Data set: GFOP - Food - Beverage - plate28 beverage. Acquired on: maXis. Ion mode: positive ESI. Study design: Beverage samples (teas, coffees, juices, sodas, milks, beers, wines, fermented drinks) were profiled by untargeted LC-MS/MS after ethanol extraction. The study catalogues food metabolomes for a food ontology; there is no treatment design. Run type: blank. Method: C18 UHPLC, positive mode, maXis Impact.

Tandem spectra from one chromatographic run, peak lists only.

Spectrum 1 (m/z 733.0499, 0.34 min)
115.0346 <207> / 131.0027 <325> / 149.0111 <559> / 167.0235 <251> / 377.0150 <450> / 602.0217 <196> / 622.0281 <996> / 623.0349 <125> / 644.0109 <999>

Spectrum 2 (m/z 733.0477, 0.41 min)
130.9978 <275> / 149.0121 <267> / 167.0227 <96> / 377.0173 <401> / 386.0247 <93> / 602.0128 <111> / 622.0303 <773> / 623.0308 <85> / 644.0135 <999>

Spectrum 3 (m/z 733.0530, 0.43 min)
115.0399 <160> / 149.0119 <307> / 167.0228 <127> / 377.0145 <256> / 386.0229 <164> / 602.0262 <190> / 622.0273 <680> / 623.0339 <157> / 644.0117 <999> / 645.0177 <136>

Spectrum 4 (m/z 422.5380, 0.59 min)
131.0020 <752> / 149.0109 <986> / 167.0215 <390> / 297.4871 <999> / 327.4965 <559> / 376.5124 <317>

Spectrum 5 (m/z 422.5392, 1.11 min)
131.0019 <768> / 149.0112 <999> / 167.0212 <312> / 393.9737 <205>

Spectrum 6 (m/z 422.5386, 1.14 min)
131.0014 <896> / 149.0124 <999> / 167.0217 <778> / 376.5126 <380>

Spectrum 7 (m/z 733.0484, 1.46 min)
115.0339 <130> / 131.0025 <331> / 149.0108 <227> / 377.0218 <248> / 602.0237 <210> / 622.0290 <697> / 623.0265 <105> / 644.0140 <999> / 645.0099 <83>

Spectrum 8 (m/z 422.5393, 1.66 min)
130.9995 <634> / 149.0122 <999> / 167.0233 <287> / 393.9734 <385>

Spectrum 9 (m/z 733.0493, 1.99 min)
115.0377 <149> / 131.0021 <386> / 149.0131 <337> / 167.0248 <99> / 377.0128 <249> / 622.0323 <960> / 623.0392 <192> / 644.0085 <999> / 645.0075 <88>

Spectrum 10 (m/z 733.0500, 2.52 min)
115.0369 <191> / 131.0016 <365> / 149.0129 <289> / 167.0248 <240> / 377.0203 <377> / 602.0275 <160> / 622.0313 <999> / 644.0121 <830>

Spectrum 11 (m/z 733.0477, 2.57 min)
115.0357 <94> / 131.0017 <231> / 149.0133 <309> / 167.0218 <194> / 377.0176 <248> / 602.0169 <134> / 622.0268 <999> / 623.0338 <160> / 644.0085 <893>

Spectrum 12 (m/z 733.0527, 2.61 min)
115.0370 <106> / 131.0022 <388> / 149.0122 <280> / 167.0237 <127> / 377.0152 <385> / 397.0255 <99> / 622.0255 <977> / 623.0275 <135> / 644.0089 <999> / 645.0127 <130>

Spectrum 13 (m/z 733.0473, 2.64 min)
115.0372 <113> / 131.0016 <243> / 149.0109 <276> / 167.0241 <173> / 377.0165 <549> / 622.0322 <999> / 623.0279 <138> / 644.0095 <620>

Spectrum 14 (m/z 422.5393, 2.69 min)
131.0012 <999> / 149.0110 <602> / 167.0226 <395> / 185.0345 <161>

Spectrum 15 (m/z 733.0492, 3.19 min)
115.0347 <101> / 131.0012 <256> / 149.0117 <238> / 167.0212 <139> / 377.0185 <413> / 602.0226 <213> / 622.0258 <999> / 623.0238 <108> / 644.0085 <464>

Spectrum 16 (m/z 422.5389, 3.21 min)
131.0021 <999> / 149.0119 <514> / 167.0237 <215> / 276.4782 <217> / 297.4864 <156> / 308.4899 <165> / 376.5117 <158>

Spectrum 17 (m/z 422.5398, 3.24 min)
131.0028 <785> / 149.0133 <999> / 167.0239 <839> / 297.4855 <498> / 317.4939 <413>

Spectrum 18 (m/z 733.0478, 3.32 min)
115.0370 <80> / 130.9995 <286> / 149.0118 <182> / 167.0207 <89> / 377.0160 <259> / 602.0186 <99> / 622.0269 <999> / 623.0342 <144> / 644.0079 <665> / 645.0159 <119>

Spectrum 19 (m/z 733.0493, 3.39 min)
112.9934 <112> / 115.0395 <190> / 131.0029 <243> / 149.0122 <389> / 167.0263 <154> / 377.0193 <441> / 622.0281 <999> / 623.0346 <151> / 644.0107 <939> / 645.0218 <112>

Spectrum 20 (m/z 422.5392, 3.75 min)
112.9915 <167> / 131.0010 <560> / 149.0118 <999> / 167.0215 <435>

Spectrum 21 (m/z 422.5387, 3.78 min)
98.9765 <207> / 112.9895 <224> / 131.0001 <823> / 149.0123 <999> / 167.0220 <381> / 279.0022 <166> / 393.9675 <311>

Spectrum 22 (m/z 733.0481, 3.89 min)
131.0031 <329> / 149.0116 <234> / 167.0206 <156> / 377.0209 <190> / 622.0253 <999> / 623.0450 <109> / 644.0143 <693>

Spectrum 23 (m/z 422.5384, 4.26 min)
131.0020 <999> / 149.0130 <843> / 167.0206 <432> / 415.9755 <245>

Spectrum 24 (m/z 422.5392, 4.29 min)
98.9757 <237> / 131.0025 <658> / 149.0127 <999> / 167.0219 <307>

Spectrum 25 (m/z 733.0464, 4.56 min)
131.0010 <226> / 149.0143 <297> / 167.0231 <306> / 377.0203 <276> / 602.0161 <120> / 622.0296 <999> / 644.0145 <598>

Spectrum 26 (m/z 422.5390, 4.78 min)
131.0017 <720> / 149.0122 <999> / 167.0230 <223> / 288.4854 <146> / 297.4873 <160> / 298.4838 <123> / 307.4841 <136> / 309.4890 <124>

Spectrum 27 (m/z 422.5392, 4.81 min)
131.0013 <780> / 149.0116 <999> / 167.0222 <481> / 393.9700 <190>

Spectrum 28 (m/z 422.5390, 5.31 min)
100.9916 <130> / 131.0026 <999> / 149.0127 <943> / 167.0227 <539> / 169.0163 <146> / 351.9608 <204> / 393.9726 <138>

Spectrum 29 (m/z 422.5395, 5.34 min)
112.9913 <242> / 131.0009 <931> / 149.0117 <999> / 167.0225 <317> / 393.9721 <155>

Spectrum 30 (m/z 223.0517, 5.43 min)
98.9746 <156> / 131.0021 <209> / 149.0134 <190> / 169.0341 <181> / 191.0019 <464> / 207.0325 <477> / 209.0119 <999>

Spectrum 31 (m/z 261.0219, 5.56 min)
98.9764 <85> / 112.9909 <45> / 131.0018 <945> / 132.0058 <78> / 149.0119 <999> / 150.0189 <54> / 166.9778 <59> / 167.0229 <320> / 168.9789 <47> / 184.9892 <138>

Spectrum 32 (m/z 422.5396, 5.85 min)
98.9784 <338> / 125.9934 <267> / 131.0006 <999> / 149.0132 <972> / 167.0225 <368> / 287.9474 <225>

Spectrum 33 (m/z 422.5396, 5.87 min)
131.0024 <999> / 149.0120 <600> / 167.0217 <252> / 204.9780 <144> / 415.9742 <176>

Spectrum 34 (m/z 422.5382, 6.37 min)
98.9767 <192> / 131.0012 <836> / 149.0122 <999> / 167.0246 <482> / 289.9424 <163> / 307.9973 <166> / 393.9705 <131>

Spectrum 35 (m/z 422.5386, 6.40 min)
131.0032 <892> / 149.0124 <999> / 151.0092 <132> / 167.0210 <343>

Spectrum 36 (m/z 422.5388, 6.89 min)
131.0012 <999> / 149.0119 <886> / 167.0224 <418> / 309.9575 <170>

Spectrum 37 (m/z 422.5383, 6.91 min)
112.9910 <216> / 130.9995 <490> / 149.0128 <999> / 167.0269 <224>

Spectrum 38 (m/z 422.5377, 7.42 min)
131.0003 <999> / 149.0114 <999> / 167.0244 <618> / 298.4879 <268>

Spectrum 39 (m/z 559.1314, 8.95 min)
223.0636 <121> / 224.0648 <50> / 225.0561 <92> / 285.0072 <63> / 287.0079 <49> / 299.0599 <65> / 301.0606 <76> / 357.0681 <192> / 358.0637 <65> / 559.1317 <999>

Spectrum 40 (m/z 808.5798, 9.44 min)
146.9809 <628> / 184.0730 <999> / 504.3506 <61> / 603.5356 <185> / 604.5380 <55> / 625.5164 <433> / 626.5187 <199> / 749.5069 <425> / 750.5174 <165> / 808.5814 <596>

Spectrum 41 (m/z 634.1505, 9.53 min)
223.0636 <126> / 225.0644 <89> / 287.0095 <69> / 301.0603 <89> / 355.0736 <52> / 356.0705 <114> / 357.0690 <102> / 358.0691 <101> / 373.1013 <76> / 634.1521 <999>

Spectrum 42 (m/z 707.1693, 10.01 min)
223.0646 <67> / 285.0111 <56> / 299.0627 <75> / 300.0585 <56> / 301.0601 <69> / 355.0712 <89> / 356.0702 <83> / 357.0700 <120> / 361.0250 <53> / 707.1679 <999>

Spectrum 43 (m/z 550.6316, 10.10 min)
282.2806 <110> / 296.2606 <66> / 297.2607 <30> / 299.3066 <34> / 547.3920 <33> / 547.4927 <36> / 550.6305 <999>

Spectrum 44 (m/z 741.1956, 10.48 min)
149.0461 <177> / 167.0547 <302> / 225.0426 <251> / 239.0946 <158> / 299.0619 <999> / 300.0641 <308> / 344.9786 <155> / 355.0700 <164> / 359.0283 <400> / 415.0385 <218>

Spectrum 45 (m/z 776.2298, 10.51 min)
223.0618 <302> / 285.0114 <244> / 299.0583 <668> / 355.0693 <999> / 356.0721 <333> / 359.0277 <504> / 371.1019 <308> / 429.0916 <194> / 445.1218 <163> / 603.5356 <151>

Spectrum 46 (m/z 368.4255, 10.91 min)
324.3272 <55> / 368.4259 <999>

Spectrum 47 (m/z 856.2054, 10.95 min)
299.0633 <95> / 301.0608 <80> / 355.0706 <251> / 356.0704 <170> / 357.0662 <235> / 358.0714 <99> / 360.0280 <78> / 361.0283 <103> / 373.0989 <83> / 856.2063 <999>

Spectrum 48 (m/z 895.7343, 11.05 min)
195.0901 <21> / 295.2298 <22> / 319.2259 <22> / 599.5004 <27> / 601.5258 <33> / 613.4782 <37> / 614.4879 <23> / 615.4911 <27> / 893.7263 <68> / 895.7353 <999>

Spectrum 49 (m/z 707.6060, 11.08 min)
705.5927 <20> / 707.6071 <999>

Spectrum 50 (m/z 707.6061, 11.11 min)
203.0504 <52> / 705.6027 <122> / 707.6080 <999>

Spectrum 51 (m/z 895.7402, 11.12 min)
599.4959 <31> / 601.5187 <46> / 602.5249 <26> / 603.5297 <19> / 613.4760 <47> / 615.4981 <29> / 623.5060 <22> / 639.4946 <25> / 893.7234 <53> / 895.7358 <999>

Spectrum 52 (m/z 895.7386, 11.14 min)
261.2230 <18> / 295.2242 <18> / 319.2258 <23> / 601.5237 <31> / 603.5359 <19> / 613.4790 <56> / 614.4745 <24> / 623.5029 <17> / 893.7261 <36> / 895.7354 <999>

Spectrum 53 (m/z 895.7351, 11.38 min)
319.2229 <51> / 573.4861 <21> / 577.5197 <31> / 599.5035 <19> / 613.4729 <43> / 614.4907 <18> / 639.4980 <50> / 640.5022 <23> / 893.7194 <30> / 895.7361 <999>

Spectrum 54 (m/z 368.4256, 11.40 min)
284.2986 <47> / 324.3253 <122> / 368.4262 <999>

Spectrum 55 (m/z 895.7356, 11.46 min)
319.2249 <45> / 577.5192 <33> / 599.5016 <23> / 600.5081 <14> / 613.4806 <44> / 614.4814 <19> / 639.4950 <28> / 640.5013 <16> / 893.7296 <14> / 895.7353 <999>

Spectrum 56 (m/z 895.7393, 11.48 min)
319.2237 <44> / 577.5234 <16> / 599.5016 <20> / 600.5036 <14> / 613.4769 <35> / 614.4881 <15> / 639.4965 <32> / 640.4958 <18> / 893.7186 <24> / 895.7363 <999>

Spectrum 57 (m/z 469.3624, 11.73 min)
317.1778 <99> / 321.2093 <144> / 335.1895 <434> / 336.1935 <88> / 339.2208 <999> / 340.2253 <169> / 353.2009 <246> / 354.2073 <62> / 357.2307 <222> / 358.2386 <65>

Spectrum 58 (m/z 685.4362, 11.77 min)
683.4354 <7> / 685.4366 <999>

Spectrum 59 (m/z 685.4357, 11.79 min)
685.4359 <999>

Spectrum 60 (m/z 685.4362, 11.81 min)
685.4359 <999>

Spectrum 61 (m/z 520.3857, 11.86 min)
135.1158 <311> / 335.1857 <450> / 336.1921 <413> / 339.2218 <999> / 353.2017 <393> / 357.2323 <802> / 517.3623 <359> / 518.3827 <268>

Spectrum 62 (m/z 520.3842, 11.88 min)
121.0995 <319> / 321.1999 <273> / 335.1846 <539> / 339.2234 <999> / 353.2036 <542> / 517.2922 <287> / 517.3768 <400> / 518.3760 <280>

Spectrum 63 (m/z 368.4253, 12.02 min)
324.3267 <103> / 325.3273 <50> / 368.4263 <999>

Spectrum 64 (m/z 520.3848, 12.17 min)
321.2133 <273> / 335.1880 <689> / 336.1955 <161> / 337.2069 <161> / 339.2212 <999> / 340.2299 <211> / 353.1968 <237> / 357.2236 <144> / 517.3668 <164> / 518.3800 <242>

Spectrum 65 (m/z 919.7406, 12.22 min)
319.2254 <260> / 320.2273 <69> / 353.2023 <66> / 599.5027 <164> / 600.5071 <91> / 603.5359 <169> / 604.5403 <85> / 639.4950 <283> / 640.4982 <113> / 919.7380 <999>

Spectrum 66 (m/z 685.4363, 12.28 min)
683.4200 <35> / 685.4364 <999>

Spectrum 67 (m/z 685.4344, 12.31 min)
685.4369 <999>

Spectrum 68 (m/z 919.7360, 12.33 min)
319.2245 <130> / 599.5038 <19> / 601.5215 <21> / 603.5319 <17> / 637.4827 <41> / 638.4834 <23> / 639.4996 <84> / 640.4988 <40> / 641.4991 <15> / 919.7363 <999>

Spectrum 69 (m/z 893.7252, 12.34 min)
319.2238 <70> / 320.2302 <44> / 601.5104 <40> / 613.4887 <62> / 614.4855 <25> / 615.4905 <36> / 625.5257 <21> / 637.4832 <69> / 638.4828 <32> / 893.7190 <999>

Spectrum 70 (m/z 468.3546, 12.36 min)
269.1053 <158> / 319.1926 <153> / 321.2097 <257> / 335.1895 <508> / 337.2060 <582> / 339.2202 <999> / 340.2237 <209> / 353.2010 <791> / 354.2025 <173> / 357.2325 <414>

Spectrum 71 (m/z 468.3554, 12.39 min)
269.1052 <122> / 319.1924 <175> / 321.2131 <210> / 335.1880 <355> / 337.2046 <677> / 339.2200 <942> / 340.2251 <194> / 353.1992 <999> / 357.2295 <411> / 371.2084 <124>

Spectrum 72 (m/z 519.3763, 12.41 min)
269.1091 <200> / 319.1938 <501> / 321.2132 <215> / 335.1945 <457> / 337.2062 <532> / 338.2123 <223> / 339.2201 <999> / 353.2011 <739> / 357.2275 <249> / 517.3704 <464>

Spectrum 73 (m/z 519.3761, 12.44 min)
123.0395 <342> / 337.2070 <431> / 339.2014 <252> / 339.2244 <395> / 353.1995 <415> / 357.2334 <315> / 371.2134 <269> / 517.3659 <999>

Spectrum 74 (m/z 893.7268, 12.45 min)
279.2307 <33> / 319.2224 <75> / 573.4920 <33> / 575.5062 <39> / 601.5172 <38> / 603.5328 <53> / 613.4788 <85> / 637.4803 <91> / 638.4870 <44> / 893.7232 <999>

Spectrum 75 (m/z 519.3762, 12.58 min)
269.1002 <256> / 287.1168 <289> / 319.1881 <231> / 321.2099 <271> / 337.2036 <900> / 339.2187 <999> / 353.2000 <974> / 357.2281 <355> / 371.2070 <256> / 517.3685 <530>

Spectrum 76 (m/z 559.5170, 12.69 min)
557.4111 <56> / 559.5195 <999>

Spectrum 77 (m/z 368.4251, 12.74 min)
324.3264 <167> / 368.4254 <999>

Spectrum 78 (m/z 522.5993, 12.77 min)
117.9596 <19> / 298.3473 <32> / 339.2219 <43> / 381.3278 <41> / 522.5978 <999>

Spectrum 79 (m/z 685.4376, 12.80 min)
173.9888 <34> / 683.4416 <40> / 685.4337 <999>

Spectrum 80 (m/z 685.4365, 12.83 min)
683.4335 <50> / 685.4368 <999>

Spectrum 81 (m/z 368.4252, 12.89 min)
87.9785 <36> / 324.3289 <119> / 368.4257 <999>

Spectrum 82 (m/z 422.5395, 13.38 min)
131.0007 <941> / 149.0106 <999> / 167.0230 <445> / 393.9674 <315>

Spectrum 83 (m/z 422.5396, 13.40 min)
56.9678 <166> / 131.0016 <920> / 149.0123 <999> / 167.0220 <358> / 226.8963 <162> / 247.9352 <158> / 393.9683 <262> / 413.9844 <160>

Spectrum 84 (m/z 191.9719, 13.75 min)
72.9381 <154> / 90.9486 <146> / 110.0721 <225> / 116.9630 <114> / 118.9434 <85> / 123.0412 <143> / 132.9577 <99> / 136.9523 <90> / 138.0656 <999> / 164.9847 <217>

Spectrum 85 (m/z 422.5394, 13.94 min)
112.9901 <245> / 131.0032 <601> / 149.0119 <999> / 167.0229 <480> / 393.9711 <232>
